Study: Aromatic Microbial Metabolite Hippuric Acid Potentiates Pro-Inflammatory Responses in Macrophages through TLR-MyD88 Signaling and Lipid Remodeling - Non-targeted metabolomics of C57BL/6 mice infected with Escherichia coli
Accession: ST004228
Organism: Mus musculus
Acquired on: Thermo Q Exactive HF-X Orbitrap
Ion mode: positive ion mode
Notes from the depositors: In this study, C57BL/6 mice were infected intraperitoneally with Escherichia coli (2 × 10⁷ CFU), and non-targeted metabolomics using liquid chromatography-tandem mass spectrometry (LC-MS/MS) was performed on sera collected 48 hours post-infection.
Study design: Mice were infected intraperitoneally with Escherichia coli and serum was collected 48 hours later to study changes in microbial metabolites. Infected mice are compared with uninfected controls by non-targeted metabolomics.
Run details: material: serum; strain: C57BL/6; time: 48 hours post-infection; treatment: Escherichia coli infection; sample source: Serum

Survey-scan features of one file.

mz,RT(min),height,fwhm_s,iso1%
191.143,1.61,3.6e5,23,-
157.123,1.61,3.0e5,10,-
137.096,1.63,1.8e6,21,-
155.107,1.63,1.5e6,27,-
195.138,1.63,1.4e6,31,-
280.186,1.63,8.4e5,17,-
420.277,1.63,8.2e5,23,-
127.076,1.63,7.4e5,28,-
260.150,1.63,6.9e5,16,-
85.065,1.63,6.8e5,28,-
244.187,1.63,6.6e5,16,-
241.144,1.63,6.5e5,20,-
311.186,1.63,5.6e5,23,-
95.049,1.63,5.5e5,30,-
333.145,1.63,5.3e5,18,-
195.088,1.63,4.6e5,20,-
360.239,1.63,3.8e5,20,-
334.186,1.63,3.8e5,10,-
211.170,1.63,3.6e5,28,-
249.149,1.63,3.2e5,7,-
112.087,1.63,3.0e5,15,-
153.091,1.65,1.5e6,27,-
197.118,1.65,9.8e5,22,-
223.133,1.65,8.1e5,23,-
229.144,1.65,7.1e5,19,-
253.180,1.65,6.5e5,25,-
269.175,1.65,6.4e5,27,-
251.128,1.65,6.3e5,28,-
318.192,1.65,5.9e5,18,-
225.113,1.65,5.4e5,26,-
211.097,1.65,4.9e5,22,-
232.155,1.65,4.8e5,20,-
276.145,1.65,4.3e5,12,-
288.217,1.65,3.8e5,12,-
105.034,1.65,3.6e5,19,-
313.201,1.65,3.4e5,17,-
316.212,1.67,6.6e6,19,15
111.081,1.67,2.5e6,21,-
361.274,1.67,9.4e5,27,-
171.102,1.67,9.2e5,22,-
267.160,1.67,9.0e5,19,-
246.170,1.67,8.3e5,22,-
184.061,1.67,7.2e5,13,-
274.165,1.67,7.2e5,19,-
306.192,1.67,6.3e5,21,-
246.134,1.67,4.9e5,17,-
351.578,1.67,4.8e5,9,-
268.191,1.67,4.8e5,15,-
271.154,1.67,4.7e5,30,-
271.178,1.67,4.4e5,15,-
113.096,1.67,4.2e5,19,-
167.071,1.67,4.2e5,10,-
269.139,1.67,4.2e5,20,-
130.087,1.67,4.1e5,10,-
297.170,1.67,4.0e5,19,-
277.180,1.67,3.7e5,23,-
313.274,1.67,3.5e5,25,-
273.170,1.67,3.3e5,17,-
110.105,1.67,3.1e5,21,-
278.186,1.69,5.7e6,15,-
115.076,1.69,2.8e6,19,-
192.115,1.69,1.5e6,18,-
227.128,1.69,1.3e6,23,-
199.133,1.69,9.4e5,23,-
603.294,1.69,7.2e5,22,-
213.113,1.69,7.0e5,25,-
136.112,1.69,6.8e5,21,-
280.521,1.69,6.3e5,17,-
188.129,1.69,5.0e5,13,-
169.127,1.69,5.0e5,11,-
285.170,1.69,4.9e5,21,-
242.176,1.69,4.7e5,18,-
529.313,1.69,3.9e5,7,-
245.139,1.69,3.7e5,9,-
137.060,1.69,3.4e5,19,-
188.165,1.71,2.3e6,17,-
215.128,1.71,1.2e6,20,-
362.760,1.71,9.3e5,19,-
504.300,1.71,6.9e5,21,-
131.071,1.71,6.2e5,27,-
283.154,1.71,5.3e5,21,-
486.363,1.71,4.9e5,21,-
243.123,1.71,4.2e5,15,-
199.097,1.71,3.9e5,12,-
426.350,1.71,3.3e5,7,-
202.181,1.71,2.9e5,9,-
183.102,1.73,2.1e6,27,-
101.060,1.73,1.5e6,25,-
346.223,1.73,8.9e5,19,-
290.160,1.73,7.3e5,21,-
239.128,1.73,7.0e5,22,-
266.160,1.73,6.4e5,10,-
292.176,1.73,5.7e5,10,-
336.202,1.73,5.4e5,18,-
125.000,1.73,5.2e5,10,-
293.175,1.73,4.1e5,19,-
178.087,1.73,3.8e5,20,-
55.810,1.73,3.1e5,8,-
58.038,1.74,3.4e6,8,-
703.576,1.74,2.8e6,22,46
480.310,1.74,2.8e6,13,-
278.688,1.74,1.9e6,16,27
701.560,1.74,1.5e6,22,57
555.365,1.74,1.1e6,13,42
156.112,1.74,1.1e6,13,-
533.326,1.74,1.1e6,16,-
478.198,1.74,9.8e5,15,-
522.378,1.74,9.4e5,10,-
298.115,1.74,9.0e5,11,-
538.388,1.74,7.9e5,18,-
504.309,1.74,6.6e5,17,-
462.268,1.74,6.2e5,19,-
58.476,1.74,5.4e5,18,-
454.390,1.74,4.3e5,9,-
276.181,1.74,4.3e5,15,-
170.090,1.74,3.1e5,13,-
104.107,1.76,3.0e6,9,-
58.374,1.76,1.8e6,19,-
262.165,1.76,1.8e6,20,-
428.374,1.76,1.3e6,13,-
550.388,1.76,1.2e6,19,-
548.372,1.76,1.2e6,17,49
278.160,1.76,1.1e6,17,-
448.343,1.76,1.1e6,20,35
142.085,1.76,9.8e5,19,-
324.202,1.76,7.1e5,17,-
422.327,1.76,7.0e5,17,-
528.310,1.76,6.3e5,20,-
498.289,1.76,6.2e5,8,-
476.278,1.76,5.3e5,11,-
86.096,1.76,4.6e5,4,-
452.374,1.76,3.9e5,15,-
55.809,1.76,3.6e5,9,-
63.148,1.78,3.4e6,19,-
131.091,1.78,2.4e6,19,-
347.222,1.78,2.2e6,51,-
570.357,1.78,2.2e6,17,48
500.278,1.78,1.9e6,17,37
388.255,1.78,8.7e5,16,-
504.339,1.78,6.1e5,15,-
446.327,1.78,5.9e5,18,-
117.091,1.78,4.1e5,15,-
60.705,1.78,3.3e5,8,-
60.706,1.78,3.2e5,7,-
58.262,1.80,6.4e6,13,-
424.343,1.80,5.1e6,19,24
63.148,1.80,2.6e6,17,-
60.481,1.80,1.8e6,18,-
142.083,1.80,1.2e6,19,-
122.097,1.80,1.1e6,17,-
480.279,1.80,9.8e5,21,-
63.259,1.80,9.4e5,18,-
506.360,1.80,8.5e5,16,-
131.342,1.80,6.9e5,18,-
136.083,1.80,6.8e5,18,-
220.110,1.80,6.7e5,8,-
481.313,1.80,6.1e5,19,-
184.070,1.80,5.5e5,13,-
142.335,1.80,4.4e5,13,-
218.111,1.80,3.3e5,75,-
83.049,1.80,2.9e5,4,-
302.197,1.82,6.9e6,13,15
131.093,1.82,2.2e6,18,-
60.482,1.82,1.6e6,16,-
58.374,1.82,1.6e6,16,-
130.587,1.82,1.5e6,18,-
130.589,1.82,1.2e6,17,-
58.150,1.82,9.3e5,18,-
125.000,1.82,9.1e5,7,-
502.329,1.82,7.9e5,17,-
63.260,1.82,6.8e5,19,-
131.344,1.82,6.2e5,16,-
327.202,1.82,5.6e5,18,-
127.030,1.82,5.0e5,13,-
130.838,1.82,4.7e5,16,-
127.032,1.82,4.7e5,11,-
398.327,1.84,6.4e6,16,23
496.358,1.84,4.1e6,12,27
58.039,1.84,3.9e6,15,-
130.085,1.84,3.7e6,15,-
58.039,1.84,3.1e6,11,-
344.228,1.84,2.2e6,16,-
396.312,1.84,1.8e6,12,24
524.390,1.84,1.3e6,16,-
496.405,1.84,9.7e5,11,-
428.365,1.84,8.1e5,15,-
58.150,1.84,7.8e5,15,-
496.293,1.84,7.3e5,9,-
136.085,1.84,6.5e5,18,-
536.372,1.84,6.2e5,16,-
550.330,1.84,4.0e5,10,-
187.097,1.84,3.9e5,20,-
71.072,1.84,2.8e5,10,-
130.083,1.86,4.1e6,16,-
57.926,1.86,3.3e6,16,-
57.927,1.86,2.7e6,15,-
496.368,1.86,2.2e6,15,-
124.336,1.86,1.8e6,13,-
256.131,1.86,1.3e6,9,-
496.307,1.86,1.2e6,9,-
130.334,1.86,1.1e6,16,-
496.255,1.86,1.1e6,13,-
130.336,1.86,9.6e5,15,-
496.281,1.86,9.1e5,13,-
548.362,1.86,7.3e5,19,-
566.325,1.86,6.9e5,20,-
504.347,1.86,6.2e5,8,-
348.226,1.86,5.4e5,20,-
60.593,1.86,5.1e5,13,-
345.207,1.86,4.6e5,17,-
283.176,1.88,2.1e6,15,-
208.097,1.88,1.6e6,7,-
508.377,1.88,1.4e6,17,-
379.212,1.88,7.5e5,9,-
492.310,1.88,6.4e5,6,-
524.277,1.88,5.4e5,16,-
334.142,1.88,5.2e5,6,-
166.087,1.88,5.0e5,17,-
60.593,1.88,4.7e5,17,-
201.113,1.88,4.6e5,22,-
468.369,1.88,4.3e5,11,-
55.259,1.89,5.9e6,15,-
482.325,1.89,5.0e6,16,22
55.260,1.89,4.9e6,12,-
482.362,1.89,3.3e6,10,27
520.364,1.89,3.1e6,9,-
300.203,1.89,2.8e6,10,22
508.341,1.89,2.4e6,15,30
124.334,1.89,2.1e6,15,-
480.346,1.89,9.9e5,16,-
120.081,1.89,9.9e5,9,-
420.260,1.89,8.9e5,16,-
394.296,1.89,7.8e5,9,-
54.924,1.89,5.1e5,10,-
116.107,1.89,4.0e5,11,-
130.840,1.89,4.0e5,11,-
252.123,1.89,3.8e5,10,-
239.149,1.91,6.5e6,8,9
370.296,1.91,5.7e6,9,21
256.176,1.91,3.5e6,8,13
104.107,1.91,3.2e6,11,-
523.351,1.91,2.2e6,16,-
86.097,1.91,1.8e6,7,-
98.984,1.91,1.1e6,36,-
132.102,1.91,1.1e6,7,-
444.369,1.91,1.0e6,10,-
128.107,1.91,9.3e5,10,-
540.367,1.91,8.3e5,10,-
199.108,1.91,6.5e5,8,-
493.141,1.91,4.7e5,15,-
499.571,1.91,4.3e5,15,-
468.309,1.93,6.4e6,7,19
442.354,1.93,5.1e6,9,37
496.427,1.93,1.5e6,13,-
478.330,1.93,1.4e6,12,48
156.139,1.93,1.2e6,19,-
560.336,1.93,9.2e5,8,-
218.139,1.93,7.5e5,27,-
143.107,1.93,6.4e5,7,-
206.176,1.93,5.6e5,11,-
584.335,1.93,5.5e5,6,-
177.128,1.93,3.6e5,17,-
79.384,1.93,3.3e5,13,-
414.322,1.95,5.9e6,4,23
212.150,1.95,4.3e6,6,-
512.336,1.95,2.7e6,6,-
440.338,1.95,2.7e6,7,25
349.238,1.95,2.5e6,7,18
344.280,1.95,2.3e6,6,31
368.280,1.95,1.6e6,7,-
343.296,1.95,1.4e6,6,-
536.336,1.95,1.3e6,6,-
533.040,1.95,1.0e6,7,-
438.322,1.95,9.4e5,4,-
253.155,1.95,7.7e5,49,-
470.385,1.95,6.7e5,17,-
240.233,1.95,5.6e5,4,-
310.238,1.95,3.8e5,18,-
98.097,1.95,3.8e5,9,-
244.155,1.95,3.7e5,13,-
388.306,1.97,6.0e6,4,-
386.291,1.97,4.6e6,3,-
167.107,1.97,2.5e6,6,-
539.042,1.97,2.4e6,3,-
224.038,1.97,2.0e6,8,-
89.060,1.97,1.6e6,4,-
342.264,1.97,1.5e6,4,-
426.322,1.97,1.4e6,4,-
160.097,1.97,1.4e6,6,-
412.307,1.97,1.3e6,6,-
216.124,1.97,1.3e6,8,-
204.124,1.97,1.3e6,11,-
133.086,1.97,1.3e6,4,-
138.092,1.97,1.3e6,4,-
124.043,1.97,1.2e6,3,-
200.146,1.97,1.2e6,3,-
188.092,1.97,1.0e6,4,-
251.103,1.97,9.8e5,6,-
539.250,1.97,8.8e5,4,-
202.108,1.97,8.8e5,7,-
185.118,1.97,8.4e5,6,-
156.102,1.97,8.4e5,9,-
184.170,1.97,8.2e5,7,-
157.086,1.97,7.6e5,7,-
534.320,1.97,7.0e5,4,-
149.096,1.97,6.9e5,6,-
363.217,1.97,6.8e5,10,-
152.071,1.97,6.3e5,4,-
83.049,1.97,6.1e5,6,-
199.097,1.97,5.7e5,8,-
214.108,1.97,5.2e5,7,-
244.119,1.97,5.2e5,10,-
228.124,1.97,3.7e5,8,-
717.479,1.97,3.3e5,10,-
482.125,1.99,2.3e6,4,-
124.086,1.99,2.0e6,4,-
115.087,1.99,1.6e6,6,-
172.097,1.99,1.4e6,8,-
202.181,1.99,6.0e5,12,-
142.087,1.99,5.0e5,8,-
185.082,1.99,4.0e5,10,-
295.196,1.99,3.7e5,38,-
144.983,2.01,1.0e6,26,-
326.379,2.01,6.0e5,17,-
293.191,2.01,5.3e5,4,-
257.150,2.01,4.6e5,7,-
246.134,2.01,4.4e5,16,-
212.086,2.01,4.3e5,6,-
147.081,2.01,4.2e5,12,-
132.066,2.01,3.6e5,9,-
128.071,2.01,3.1e5,13,-
224.129,2.02,3.5e6,15,14
53.024,2.02,1.1e6,15,-
369.352,2.02,6.1e5,8,-
146.981,2.02,5.0e5,25,-
332.872,2.02,4.9e5,16,-
239.106,2.02,4.4e5,9,-
176.972,2.02,4.3e5,8,-
213.093,2.02,4.2e5,17,-
111.067,2.02,3.5e5,21,-
155.129,2.02,3.3e5,9,-
95.061,2.02,3.1e5,25,-
88.076,2.04,4.2e6,102,-
234.078,2.04,2.0e6,13,-
53.023,2.04,1.3e6,16,-
112.087,2.04,7.7e5,17,-
222.113,2.04,4.6e5,13,-
265.253,2.04,4.4e5,20,-
374.327,2.04,4.2e5,29,-
102.066,2.04,3.1e5,13,-
101.071,2.04,2.9e5,12,-
122.081,2.06,1.7e6,19,-
114.067,2.06,4.3e5,53,-
85.076,2.06,3.5e5,12,-
242.176,2.06,3.1e5,15,-
59.061,2.08,2.0e6,49,-
315.159,2.08,6.4e5,11,-
168.069,2.08,4.3e5,8,-
280.186,2.08,3.5e5,20,-
284.295,2.08,3.3e5,45,-
211.097,2.08,3.2e5,44,-
126.055,2.08,2.9e5,16,-
61.040,2.12,1.4e6,34,-
212.101,2.12,6.9e5,12,-
129.091,2.14,3.3e5,46,-
357.300,2.15,4.4e5,35,-
590.323,2.15,3.7e5,26,-
75.056,2.15,2.9e5,22,-
153.066,2.25,4.6e6,6,-
185.129,2.29,9.8e5,48,-
305.248,2.29,5.3e5,44,-
520.318,2.29,4.9e5,18,-
550.388,2.29,3.7e5,32,-
298.115,2.32,3.2e5,44,-
524.395,2.32,3.0e5,7,-
328.236,2.34,5.0e5,48,-
329.248,2.36,3.5e5,47,-
209.154,2.36,3.1e5,44,-
135.102,2.38,4.3e6,21,-
147.081,2.38,3.0e5,21,-
302.220,2.40,3.8e5,47,-
84.284,2.40,2.9e5,45,-
478.329,2.42,3.3e5,24,-
168.123,2.45,5.0e6,12,-
293.191,2.45,3.4e5,19,-
524.394,2.45,2.9e5,12,-
202.181,2.47,4.2e6,9,-
213.095,2.47,2.9e5,12,-
153.128,2.49,2.8e5,37,-
127.076,2.51,5.8e5,49,-
205.086,2.51,3.2e5,163,-
221.170,2.55,3.0e6,27,25
177.128,2.55,3.0e5,17,-
400.245,2.55,3.0e5,28,-
55.148,2.57,4.5e6,21,-
181.026,2.57,3.5e6,29,-
240.153,2.57,3.4e5,30,-
237.186,2.57,2.9e5,32,-
272.186,2.58,1.1e6,22,19
433.332,2.58,3.1e5,27,-
